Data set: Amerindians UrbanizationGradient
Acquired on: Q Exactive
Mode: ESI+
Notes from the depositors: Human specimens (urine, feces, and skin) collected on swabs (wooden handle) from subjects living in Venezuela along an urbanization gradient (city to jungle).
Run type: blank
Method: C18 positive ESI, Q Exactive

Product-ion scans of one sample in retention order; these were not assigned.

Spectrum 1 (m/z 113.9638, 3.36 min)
|M/Z|Rel. Int.|
|-----|-----|
|71.030|100|
|72.938|13|
|80.035|29|
|81.996|5|
|90.948|6|
|91.001|52|
|92.000|7|
|96.081|4|

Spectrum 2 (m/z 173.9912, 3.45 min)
|M/Z|Rel. Int.|
|-----|-----|
|59.050|5|
|84.960|9|
|99.003|12|
|113.964|8|
|122.019|58|
|131.974|6|
|132.004|22|
|148.977|4|
|149.941|7|
|150.015|100|
|150.976|59|
|151.018|7|
|173.991|5|

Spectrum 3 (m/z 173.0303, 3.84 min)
|M/Z|Rel. Int.|
|-----|-----|
|99.003|9|
|122.019|52|
|132.004|19|
|148.977|26|
|149.940|8|
|150.014|100|
|150.975|13|

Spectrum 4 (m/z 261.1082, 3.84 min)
|M/Z|Rel. Int.|
|-----|-----|
|90.910|5|
|90.977|100|
|94.989|5|
|172.952|21|
|174.090|6|
|204.217|5|
|237.909|10|
|261.108|91|

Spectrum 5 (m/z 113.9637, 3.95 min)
|M/Z|Rel. Int.|
|-----|-----|
|71.029|100|
|72.937|8|
|80.035|26|
|81.996|6|
|90.948|5|
|91.001|72|
|92.000|11|
|100.006|7|
|100.024|4|

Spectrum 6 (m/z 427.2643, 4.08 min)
|M/Z|Rel. Int.|
|-----|-----|
|73.931|4|
|100.089|4|
|202.252|4|
|232.928|32|
|250.938|22|
|304.695|5|
|326.267|4|
|363.087|4|
|427.267|100|

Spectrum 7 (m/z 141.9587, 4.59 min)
|M/Z|Rel. Int.|
|-----|-----|
|56.965|8|
|70.013|12|
|79.018|100|
|88.023|68|

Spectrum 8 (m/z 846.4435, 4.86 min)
|M/Z|Rel. Int.|
|-----|-----|
|69.034|4|
|119.086|100|
|135.081|30|
|281.138|5|
|415.212|16|

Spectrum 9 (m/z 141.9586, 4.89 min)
|M/Z|Rel. Int.|
|-----|-----|
|56.965|9|
|70.013|13|
|79.018|100|
|88.023|72|
|113.964|5|

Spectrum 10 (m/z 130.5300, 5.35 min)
|M/Z|Rel. Int.|
|-----|-----|
|77.999|7|
|87.004|100|
|88.004|5|
|96.009|9|
|113.964|36|

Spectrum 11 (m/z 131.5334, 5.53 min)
|M/Z|Rel. Int.|
|-----|-----|
|77.999|6|
|87.004|100|
|88.004|31|
|89.002|6|
|96.009|11|
|97.010|21|
|98.007|4|
|99.014|4|
|113.964|35|
|115.964|7|

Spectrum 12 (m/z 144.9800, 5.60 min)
|M/Z|Rel. Int.|
|-----|-----|
|62.930|14|
|103.956|13|
|121.966|100|
|144.982|6|

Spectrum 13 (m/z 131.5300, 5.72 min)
|M/Z|Rel. Int.|
|-----|-----|
|77.999|4|
|87.004|71|
|88.004|100|
|89.002|20|
|96.009|9|
|97.010|73|
|98.007|16|
|100.014|5|
|106.015|6|
|111.020|14|
|113.964|26|
|115.964|25|
|116.972|5|
|117.960|5|

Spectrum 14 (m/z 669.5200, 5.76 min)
|M/Z|Rel. Int.|
|-----|-----|
|69.045|30|
|213.007|8|
|214.986|13|
|229.002|30|
|232.997|7|
|247.012|9|
|283.263|32|
|339.229|100|
|340.231|13|
|507.416|81|
|508.416|12|
|669.524|76|

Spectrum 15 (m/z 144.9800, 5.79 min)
|M/Z|Rel. Int.|
|-----|-----|
|62.930|14|
|103.956|14|
|121.966|100|
|144.982|6|

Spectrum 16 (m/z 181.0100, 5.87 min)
|M/Z|Rel. Int.|
|-----|-----|
|97.064|11|
|98.961|7|
|111.969|4|
|116.972|100|
|139.074|16|
|139.988|65|
|140.996|4|
|148.962|4|

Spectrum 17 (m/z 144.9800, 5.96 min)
|M/Z|Rel. Int.|
|-----|-----|
|62.930|13|
|103.956|12|
|121.966|100|
|144.982|7|

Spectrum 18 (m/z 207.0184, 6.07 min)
|M/Z|Rel. Int.|
|-----|-----|
|73.065|32|
|83.061|5|
|115.964|100|
|133.975|50|
|137.082|5|
|156.991|10|
|165.113|13|
|165.991|11|
|166.986|30|
|184.002|21|

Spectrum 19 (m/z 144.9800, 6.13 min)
|M/Z|Rel. Int.|
|-----|-----|
|62.930|15|
|103.956|12|
|121.966|100|
|144.982|7|

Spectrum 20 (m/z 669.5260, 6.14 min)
|M/Z|Rel. Int.|
|-----|-----|
|69.045|27|
|213.006|5|
|214.987|10|
|229.002|28|
|232.995|7|
|247.012|10|
|339.229|100|
|340.230|11|
|507.417|93|
|508.419|12|
|651.514|5|
|669.525|70|

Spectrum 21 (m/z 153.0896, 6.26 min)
|M/Z|Rel. Int.|
|-----|-----|
|79.997|7|
|88.004|76|
|89.002|100|
|90.001|10|
|97.010|50|
|98.007|63|
|99.006|9|
|100.014|28|
|101.011|27|
|109.020|6|
|110.071|13|
|111.020|38|
|111.079|28|
|112.018|53|
|112.087|13|
|113.017|7|
|115.964|18|
|117.960|20|
|133.975|11|
|135.970|14|
|138.980|9|
|140.976|10|

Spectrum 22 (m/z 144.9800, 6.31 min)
|M/Z|Rel. Int.|
|-----|-----|
|62.930|16|
|103.956|13|
|121.966|100|
|144.982|7|

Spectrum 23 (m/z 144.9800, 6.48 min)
|M/Z|Rel. Int.|
|-----|-----|
|62.930|13|
|103.956|13|
|121.966|100|
|144.982|7|

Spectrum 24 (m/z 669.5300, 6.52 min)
|M/Z|Rel. Int.|
|-----|-----|
|57.034|4|
|59.050|4|
|69.045|29|
|213.007|5|
|214.986|10|
|229.003|22|
|247.012|5|
|339.229|100|
|340.232|10|
|507.416|81|
|508.423|10|
|653.495|5|
|669.524|78|

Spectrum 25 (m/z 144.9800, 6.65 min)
|M/Z|Rel. Int.|
|-----|-----|
|62.930|16|
|103.956|15|
|121.966|100|
|144.982|6|

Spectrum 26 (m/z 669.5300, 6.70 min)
|M/Z|Rel. Int.|
|-----|-----|
|57.034|4|
|69.045|34|
|197.012|6|
|213.009|5|
|214.986|15|
|229.002|27|
|232.996|6|
|247.012|11|
|339.229|100|
|415.231|4|
|507.416|94|
|508.418|16|
|583.415|4|
|669.526|83|

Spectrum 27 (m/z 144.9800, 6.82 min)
|M/Z|Rel. Int.|
|-----|-----|
|62.930|14|
|103.956|14|
|121.966|100|
|144.982|6|

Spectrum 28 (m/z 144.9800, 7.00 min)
|M/Z|Rel. Int.|
|-----|-----|
|62.930|16|
|103.956|16|
|121.966|100|
|144.982|6|

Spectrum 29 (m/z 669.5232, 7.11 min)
|M/Z|Rel. Int.|
|-----|-----|
|59.050|5|
|69.045|29|
|229.003|24|
|232.997|6|
|247.012|6|
|339.229|100|
|340.229|6|
|507.416|67|
|508.414|12|
|583.412|5|
|669.524|60|

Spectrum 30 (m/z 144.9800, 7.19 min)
|M/Z|Rel. Int.|
|-----|-----|
|62.930|14|
|103.956|15|
|121.966|100|
|144.982|6|

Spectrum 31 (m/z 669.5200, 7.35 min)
|M/Z|Rel. Int.|
|-----|-----|
|57.034|5|
|69.045|29|
|214.986|5|
|229.002|30|
|311.294|7|
|339.229|100|
|340.232|7|
|415.223|4|
|507.416|89|
|508.419|14|
|567.378|5|
|583.415|6|
|669.525|92|

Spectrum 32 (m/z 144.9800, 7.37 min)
|M/Z|Rel. Int.|
|-----|-----|
|62.930|16|
|103.956|16|
|121.966|100|
|144.982|6|

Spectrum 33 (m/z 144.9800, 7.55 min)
|M/Z|Rel. Int.|
|-----|-----|
|62.930|15|
|103.956|16|
|121.966|100|
|144.982|6|

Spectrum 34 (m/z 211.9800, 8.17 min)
|M/Z|Rel. Int.|
|-----|-----|
|82.026|22|
|84.960|35|
|88.953|100|
|89.060|9|
|106.963|26|
|113.964|8|
|124.974|7|
|125.971|25|
|125.986|7|
|126.973|5|
|127.969|12|
|129.979|10|
|143.997|37|
|147.990|55|
|170.959|21|
|170.985|10|
|187.971|6|
|188.923|12|
|193.930|11|
|195.122|8|

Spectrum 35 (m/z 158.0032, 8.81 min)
|M/Z|Rel. Int.|
|-----|-----|
|55.935|19|
|72.938|4|
|88.969|5|
|90.948|5|
|97.008|36|
|106.992|37|
|107.951|4|
|111.969|6|
|125.003|100|
|125.961|6|
|128.951|26|
|129.979|6|
|135.946|14|
|146.962|23|
|153.956|12|

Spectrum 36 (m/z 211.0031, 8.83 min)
|M/Z|Rel. Int.|
|-----|-----|
|56.965|100|
|57.070|4|
|72.938|15|
|74.976|5|
|84.960|25|
|90.948|6|
|95.086|7|
|97.992|88|
|113.964|91|
|116.002|85|
|131.974|58|
|143.997|7|
|164.971|7|
|187.987|4|
|193.930|4|

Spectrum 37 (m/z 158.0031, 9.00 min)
|M/Z|Rel. Int.|
|-----|-----|
|55.935|16|
|78.997|4|
|88.969|4|
|97.008|34|
|106.992|33|
|111.968|6|
|125.003|100|
|125.961|5|
|128.951|20|
|129.979|5|
|135.945|10|
|146.961|16|
|153.956|9|
